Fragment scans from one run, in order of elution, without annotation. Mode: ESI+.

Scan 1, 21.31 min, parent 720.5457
ion 577.625: 101
ion 578.687: 147
ion 579.580: 999
ion 580.315: 44

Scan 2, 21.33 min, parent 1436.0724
ion 577.472: 999
ion 578.557: 81
ion 717.619: 173
ion 718.556: 705

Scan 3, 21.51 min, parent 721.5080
ion 184.107: 174
ion 185.091: 48
ion 578.654: 261
ion 579.715: 103
ion 580.619: 999

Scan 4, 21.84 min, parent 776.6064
ion 184.062: 812
ion 185.063: 206
ion 186.064: 58
ion 385.308: 346
ion 392.317: 999
ion 392.920: 61
ion 758.665: 163

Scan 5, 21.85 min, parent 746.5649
ion 184.044: 761
ion 603.632: 90
ion 604.668: 191
ion 605.595: 999
ion 606.347: 53

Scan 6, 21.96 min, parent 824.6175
ion 184.045: 999
ion 640.641: 81
ion 641.630: 47
ion 644.710: 67
ion 763.671: 63
ion 764.616: 471
ion 765.598: 197
ion 824.627: 43

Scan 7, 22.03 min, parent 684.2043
ion 149.046: 308
ion 221.085: 465
ion 225.044: 322
ion 281.053: 171
ion 285.011: 210
ion 341.019: 999
ion 355.071: 701
ion 359.030: 941
ion 400.986: 156
ion 429.091: 376

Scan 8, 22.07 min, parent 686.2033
ion 149.045: 683
ion 221.085: 652
ion 225.044: 563
ion 341.019: 940
ion 343.017: 999
ion 355.071: 550
ion 357.069: 624
ion 359.030: 903
ion 360.031: 539
ion 361.028: 983

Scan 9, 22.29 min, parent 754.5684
ion 361.313: 147
ion 362.336: 279
ion 363.338: 166
ion 392.359: 627
ion 393.344: 999
ion 394.341: 562
ion 613.572: 128
ion 711.574: 99
ion 736.645: 268

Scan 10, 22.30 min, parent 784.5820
ion 601.585: 164
ion 643.655: 138
ion 725.535: 999
ion 726.312: 47

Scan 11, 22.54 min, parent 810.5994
ion 146.982: 696
ion 184.074: 70
ion 605.553: 374
ion 627.535: 999
ion 751.529: 631
ion 810.603: 385

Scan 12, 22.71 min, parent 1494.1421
ion 605.658: 528
ion 606.661: 999
ion 607.763: 428
ion 720.605: 59
ion 746.651: 196
ion 747.759: 465
ion 748.715: 286

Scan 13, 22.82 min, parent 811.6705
ion 184.002: 999
ion 670.664: 120
ion 751.651: 369
ion 752.602: 199
ion 793.696: 190

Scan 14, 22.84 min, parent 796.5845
ion 95.086: 88
ion 109.102: 66
ion 119.086: 88
ion 133.102: 76
ion 184.074: 999
ion 203.181: 128
ion 330.281: 74
ion 369.338: 842
ion 655.569: 868
ion 796.580: 582

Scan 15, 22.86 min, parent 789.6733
ion 184.006: 999
ion 185.021: 217
ion 185.972: 61
ion 746.556: 56
ion 771.747: 65

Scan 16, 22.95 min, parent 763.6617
ion 184.051: 999
ion 185.023: 278
ion 186.016: 113
ion 578.683: 68
ion 622.675: 54
ion 638.662: 158
ion 639.643: 361
ion 745.740: 80

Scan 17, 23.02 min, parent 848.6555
ion 184.019: 999
ion 663.705: 51
ion 707.679: 469
ion 788.685: 209
ion 789.672: 130

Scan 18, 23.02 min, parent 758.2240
ion 149.046: 717
ion 221.085: 531
ion 225.044: 341
ion 281.052: 999
ion 299.063: 875
ion 341.019: 719
ion 344.978: 258
ion 355.071: 462
ion 359.030: 646
ion 415.039: 537

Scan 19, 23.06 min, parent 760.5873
ion 149.045: 194
ion 184.074: 959
ion 221.085: 145
ion 281.052: 260
ion 283.050: 128
ion 299.063: 225
ion 341.019: 122
ion 359.030: 114
ion 417.036: 172
ion 619.568: 999

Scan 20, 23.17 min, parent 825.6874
ion 184.011: 999
ion 641.668: 45
ion 683.839: 78
ion 684.656: 341
ion 765.565: 288
ion 766.610: 278
ion 783.625: 131
ion 807.699: 194

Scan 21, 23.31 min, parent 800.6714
ion 184.075: 857
ion 185.065: 97
ion 657.704: 87
ion 658.716: 182
ion 659.660: 999
ion 660.526: 45
ion 781.812: 45
ion 782.770: 123

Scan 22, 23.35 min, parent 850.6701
ion 184.029: 999
ion 709.692: 164
ion 790.669: 166
ion 791.629: 109

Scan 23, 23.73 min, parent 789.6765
ion 184.040: 999
ion 185.039: 257
ion 186.013: 91
ion 770.695: 41
ion 771.734: 180

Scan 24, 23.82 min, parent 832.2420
ion 149.045: 299
ion 184.074: 591
ion 221.085: 422
ion 281.052: 401
ion 285.011: 225
ion 299.063: 358
ion 341.019: 215
ion 355.071: 999
ion 359.030: 186
ion 415.039: 211

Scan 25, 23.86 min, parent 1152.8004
ion 636.385: 201
ion 648.867: 348
ion 779.914: 274
ion 837.846: 200
ion 838.766: 424
ion 840.761: 163
ion 1093.777: 290
ion 1117.998: 280
ion 1134.215: 752
ion 1134.952: 999

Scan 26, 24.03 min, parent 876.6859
ion 184.025: 999
ion 735.699: 83
ion 816.691: 86
ion 817.659: 272
ion 876.690: 364

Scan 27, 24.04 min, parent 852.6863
ion 184.060: 751
ion 668.720: 46
ion 669.650: 86
ion 711.709: 215
ion 791.667: 139
ion 792.678: 999
ion 793.667: 605
ion 794.643: 84

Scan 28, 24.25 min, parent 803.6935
ion 184.043: 999
ion 185.036: 149
ion 785.737: 108

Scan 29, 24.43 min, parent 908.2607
ion 356.055: 362
ion 429.267: 709
ion 431.152: 929
ion 821.710: 539
ion 849.026: 454
ion 849.686: 999
ion 850.888: 656
ion 852.884: 399
ion 870.636: 447
ion 890.682: 849

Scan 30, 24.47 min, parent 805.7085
ion 184.031: 999
ion 185.010: 242
ion 186.010: 72
ion 664.680: 116
ion 680.705: 225
ion 681.679: 276
ion 787.799: 91

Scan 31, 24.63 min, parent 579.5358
ion 122.982: 38
ion 137.025: 65
ion 151.116: 37
ion 165.126: 26
ion 221.103: 36
ion 239.163: 325
ion 249.210: 61
ion 267.210: 273
ion 297.240: 31
ion 579.532: 999

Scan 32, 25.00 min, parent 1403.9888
ion 547.220: 362
ion 661.988: 425
ion 777.852: 709
ion 839.559: 999
ion 850.521: 122
ion 883.689: 311
ion 907.699: 183
ion 1055.791: 302
ion 1307.767: 237
ion 1385.723: 213

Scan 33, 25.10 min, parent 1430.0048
ion 575.672: 251
ion 809.529: 548
ion 837.534: 999
ion 849.673: 311
ion 854.468: 256
ion 855.495: 828
ion 863.469: 325
ion 1374.436: 232
ion 1412.103: 280
ion 1414.839: 328

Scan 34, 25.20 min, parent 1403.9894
ion 579.612: 529
ion 589.034: 681
ion 826.546: 999
ion 829.459: 267
ion 837.698: 868
ion 839.712: 525
ion 881.807: 779
ion 1151.860: 589
ion 1228.508: 380
ion 1385.875: 840

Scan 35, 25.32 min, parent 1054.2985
ion 281.121: 432
ion 355.151: 999
ion 429.148: 950
ion 430.220: 211
ion 503.125: 352
ion 504.410: 220
ion 578.283: 345
ion 803.703: 257
ion 939.731: 318
ion 1038.257: 455

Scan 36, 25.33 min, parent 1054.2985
ion 266.962: 194
ion 281.065: 422
ion 298.958: 292
ion 341.101: 127
ion 355.053: 999
ion 429.106: 413
ion 503.111: 282
ion 1018.779: 96
ion 1036.719: 185
ion 1037.323: 118

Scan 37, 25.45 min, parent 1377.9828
ion 525.677: 246
ion 843.559: 161
ion 973.834: 253
ion 1103.860: 230
ion 1330.372: 481
ion 1360.047: 999
ion 1361.289: 182
ion 1362.297: 338

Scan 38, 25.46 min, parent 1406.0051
ion 549.642: 737
ion 798.686: 739
ion 811.604: 638
ion 825.289: 535
ion 829.480: 766
ion 839.469: 811
ion 851.669: 574
ion 857.646: 999
ion 1357.139: 520
ion 1388.010: 599

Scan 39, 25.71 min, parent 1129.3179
ion 281.100: 390
ion 355.089: 931
ion 357.071: 242
ion 429.155: 999
ion 430.187: 498
ion 503.208: 657
ion 505.077: 391
ion 1111.900: 948
ion 1113.015: 836
ion 1113.852: 225

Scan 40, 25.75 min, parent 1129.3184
ion 281.068: 247
ion 355.110: 599
ion 356.142: 155
ion 429.152: 460
ion 430.174: 743
ion 503.220: 107
ion 504.242: 105
ion 603.609: 109
ion 1111.013: 864
ion 1112.047: 999

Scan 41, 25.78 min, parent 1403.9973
ion 825.406: 996
ion 826.669: 590
ion 827.682: 643
ion 851.514: 528
ion 852.458: 517
ion 1288.634: 346
ion 1343.715: 361
ion 1358.050: 431
ion 1385.447: 527
ion 1386.213: 999

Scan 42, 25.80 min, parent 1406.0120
ion 811.562: 585
ion 814.760: 167
ion 829.583: 184
ion 839.467: 999
ion 985.908: 260
ion 1343.090: 292
ion 1362.125: 350
ion 1374.258: 454
ion 1388.379: 436
ion 1389.353: 464

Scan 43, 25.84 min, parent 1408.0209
ion 805.501: 157
ion 845.536: 269
ion 1277.987: 121
ion 1320.809: 135
ion 1354.991: 159
ion 1371.451: 367
ion 1373.120: 344
ion 1389.298: 999
ion 1390.209: 746
ion 1391.143: 613

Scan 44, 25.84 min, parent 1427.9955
ion 95.086: 40
ion 176.993: 46
ion 256.959: 128
ion 265.253: 45
ion 274.970: 920
ion 577.521: 999

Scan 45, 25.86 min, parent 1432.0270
ion 577.623: 263
ion 578.651: 313
ion 579.628: 424
ion 580.555: 101
ion 581.576: 112
ion 851.486: 162
ion 852.468: 480
ion 853.609: 995
ion 854.602: 999
ion 855.550: 450

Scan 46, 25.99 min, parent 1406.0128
ion 829.748: 229
ion 1364.000: 960
ion 1369.082: 677
ion 1371.223: 999
ion 1373.052: 470

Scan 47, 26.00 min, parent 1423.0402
ion 827.467: 199
ion 845.554: 390
ion 846.589: 265
ion 848.694: 101
ion 855.531: 137
ion 856.544: 103
ion 874.557: 392
ion 1166.923: 96
ion 1404.933: 455
ion 1423.031: 999

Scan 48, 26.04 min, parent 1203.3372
ion 281.062: 304
ion 341.053: 306
ion 355.085: 598
ion 356.088: 279
ion 429.156: 999
ion 430.110: 311
ion 431.131: 435
ion 503.057: 456
ion 1186.035: 457
ion 1187.371: 274

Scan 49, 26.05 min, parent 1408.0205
ion 733.787: 161
ion 831.455: 119
ion 1317.059: 112
ion 1320.284: 160
ion 1371.233: 227
ion 1372.307: 125
ion 1373.380: 212
ion 1389.306: 999
ion 1390.357: 516
ion 1391.212: 328

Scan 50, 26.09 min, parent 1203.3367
ion 281.178: 428
ion 341.073: 202
ion 341.769: 195
ion 355.134: 606
ion 429.060: 323
ion 430.174: 369
ion 503.205: 201
ion 504.114: 284
ion 1185.001: 999
ion 1186.037: 642

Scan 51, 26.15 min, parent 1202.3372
ion 281.044: 149
ion 299.079: 88
ion 341.094: 143
ion 355.116: 217
ion 415.155: 68
ion 429.113: 573
ion 503.061: 151
ion 1184.088: 999
ion 1185.042: 934
ion 1185.923: 68

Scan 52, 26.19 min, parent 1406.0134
ion 839.653: 293
ion 858.118: 176
ion 879.005: 204
ion 1345.772: 321
ion 1348.407: 379
ion 1350.067: 205
ion 1371.183: 383
ion 1387.967: 999
ion 1389.452: 262
ion 1396.280: 221

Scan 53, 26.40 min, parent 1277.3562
ion 281.998: 300
ion 325.038: 241
ion 341.052: 365
ion 355.022: 824
ion 356.111: 572
ion 357.076: 263
ion 429.192: 999
ion 430.077: 559
ion 503.188: 356
ion 1261.090: 450

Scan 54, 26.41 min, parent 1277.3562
ion 281.100: 359
ion 341.038: 523
ion 355.113: 999
ion 356.067: 510
ion 429.165: 985
ion 430.155: 694
ion 503.144: 358
ion 504.211: 239
ion 1224.137: 275
ion 1260.110: 606

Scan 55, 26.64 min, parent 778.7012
ion 481.479: 225
ion 493.449: 362
ion 507.457: 999
ion 521.509: 415
ion 533.490: 278
ion 535.491: 369
ion 547.499: 166
ion 561.524: 299
ion 743.610: 442
ion 761.648: 299

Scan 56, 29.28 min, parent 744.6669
ion 369.301: 999
ion 603.654: 118
ion 726.581: 56
ion 727.717: 240

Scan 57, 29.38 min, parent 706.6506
ion 184.038: 120
ion 369.387: 999
ion 371.379: 93
ion 565.591: 76
ion 580.534: 125
ion 588.865: 52
ion 647.405: 60
ion 648.610: 76
ion 688.754: 204
ion 689.648: 98

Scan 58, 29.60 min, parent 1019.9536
ion 369.344: 999
ion 649.689: 284
ion 651.670: 615
ion 663.743: 261
ion 689.802: 467
ion 697.687: 299
ion 703.748: 239
ion 731.877: 386
ion 737.821: 647
ion 757.773: 233

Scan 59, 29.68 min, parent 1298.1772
ion 357.146: 696
ion 964.008: 756
ion 1046.647: 342
ion 1208.045: 239
ion 1239.595: 232
ion 1269.012: 414
ion 1279.163: 402
ion 1279.976: 365
ion 1280.984: 595
ion 1282.291: 999

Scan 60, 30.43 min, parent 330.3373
ion 144.173: 470
ion 156.174: 619
ion 219.179: 736
ion 252.016: 617
ion 270.207: 562
ion 270.931: 455
ion 286.052: 879
ion 288.287: 999
ion 295.170: 486
ion 311.304: 739

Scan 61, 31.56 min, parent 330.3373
ion 114.052: 52
ion 186.065: 76
ion 269.289: 51
ion 270.087: 82
ion 271.269: 104
ion 272.188: 207
ion 297.796: 56
ion 311.717: 141
ion 312.364: 999
ion 313.301: 646

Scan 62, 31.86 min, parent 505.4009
ion 97.923: 640
ion 119.107: 625
ion 121.030: 999
ion 145.072: 653
ion 164.922: 641
ion 334.962: 687
ion 335.102: 799
ion 385.180: 883
ion 446.196: 775
ion 465.999: 663

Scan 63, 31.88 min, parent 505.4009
ion 253.049: 273
ion 269.060: 174
ion 387.221: 194
ion 389.141: 266
ion 445.332: 523
ion 447.490: 354
ion 469.127: 155
ion 487.325: 834
ion 488.342: 999
ion 497.036: 280

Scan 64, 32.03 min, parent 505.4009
ion 110.883: 455
ion 124.095: 497
ion 144.183: 500
ion 171.221: 469
ion 290.747: 447
ion 315.379: 528
ion 328.189: 531
ion 343.135: 999
ion 383.200: 494
ion 445.195: 684

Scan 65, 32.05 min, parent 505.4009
ion 266.312: 164
ion 269.019: 343
ion 271.069: 163
ion 445.360: 657
ion 446.824: 359
ion 463.279: 365
ion 470.521: 187
ion 487.396: 916
ion 488.410: 999
ion 496.989: 341

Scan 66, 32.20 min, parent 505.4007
ion 115.108: 498
ion 120.129: 508
ion 156.154: 428
ion 248.241: 476
ion 269.049: 529
ion 271.128: 473
ion 272.924: 493
ion 328.187: 928
ion 343.133: 999

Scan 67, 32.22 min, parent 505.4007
ion 389.254: 383
ion 445.146: 794
ion 447.276: 625
ion 448.168: 568
ion 463.179: 334
ion 464.226: 244
ion 469.178: 344
ion 487.408: 651
ion 488.437: 999
ion 497.274: 292

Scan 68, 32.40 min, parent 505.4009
ion 373.340: 191
ion 387.262: 263
ion 389.183: 192
ion 445.219: 184
ion 447.271: 500
ion 463.420: 165
ion 468.868: 238
ion 487.289: 999
ion 488.447: 757
ion 497.173: 342

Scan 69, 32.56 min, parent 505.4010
ion 121.028: 999
ion 168.206: 463
ion 175.098: 482
ion 296.700: 541
ion 328.185: 743
ion 343.132: 580
ion 445.199: 891
ion 481.252: 500

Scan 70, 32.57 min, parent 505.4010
ion 387.334: 325
ion 389.180: 722
ion 445.276: 648
ion 447.263: 475
ion 448.218: 362
ion 463.083: 615
ion 469.310: 565
ion 487.370: 937
ion 488.456: 999
ion 505.395: 772

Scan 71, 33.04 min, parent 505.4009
ion 109.102: 577
ion 142.938: 668
ion 164.924: 999
ion 174.129: 814
ion 190.196: 663
ion 214.894: 669
ion 243.775: 639
ion 337.000: 606
ion 373.172: 817
ion 472.494: 640

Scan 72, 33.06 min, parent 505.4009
ion 388.139: 203
ion 445.302: 691
ion 446.193: 250
ion 447.191: 999
ion 448.254: 292
ion 463.272: 262
ion 469.483: 373
ion 487.438: 821
ion 488.402: 949
ion 496.745: 318

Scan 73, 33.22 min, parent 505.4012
ion 379.280: 256
ion 385.365: 198
ion 387.363: 264
ion 445.163: 347
ion 447.298: 529
ion 448.372: 257
ion 487.509: 999
ion 488.391: 699
ion 489.984: 195
ion 496.886: 481

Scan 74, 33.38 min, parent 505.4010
ion 226.946: 274
ion 329.323: 298
ion 387.177: 577
ion 388.192: 332
ion 408.782: 297
ion 445.226: 971
ion 447.305: 999
ion 448.262: 298
ion 488.373: 894
ion 489.546: 290

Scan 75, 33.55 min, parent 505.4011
ion 266.301: 331
ion 387.147: 375
ion 389.264: 250
ion 443.506: 245
ion 445.306: 669
ion 447.189: 262
ion 487.482: 999
ion 488.421: 998
ion 496.355: 465
ion 497.123: 643

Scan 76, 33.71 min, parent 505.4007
ion 266.896: 397
ion 378.266: 359
ion 387.272: 788
ion 388.907: 713
ion 445.201: 281
ion 447.251: 999
ion 448.179: 267
ion 487.513: 942
ion 488.420: 511
ion 497.301: 515

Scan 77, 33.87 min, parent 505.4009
ion 378.166: 525
ion 387.424: 542
ion 389.101: 558
ion 445.235: 630
ion 447.257: 999
ion 448.116: 442
ion 463.241: 515
ion 487.531: 899
ion 488.432: 990
ion 496.599: 557

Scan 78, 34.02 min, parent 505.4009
ion 102.977: 435
ion 121.029: 760
ion 164.920: 523
ion 220.114: 426
ion 222.948: 445
ion 328.188: 705
ion 343.133: 999
ion 385.167: 472
ion 445.195: 590
ion 459.112: 517

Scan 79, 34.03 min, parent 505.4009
ion 387.263: 464
ion 389.307: 238
ion 445.300: 281
ion 446.425: 248
ion 447.266: 559
ion 448.144: 312
ion 469.021: 230
ion 487.711: 999
ion 488.584: 572
ion 496.672: 231

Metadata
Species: Homo sapiens
MS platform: LTQ Orbitrap Velos
Method: positive ion mode lipidomics, LC-MS/MS
Material: cultured cells (lipid extract)
Strain: Huh7 cell line
Dose: 5 uM
Time: 72 h
Data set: A global lipid map defines a network essential for Zika virus replication
Keywords: lipidomics, Zika virus
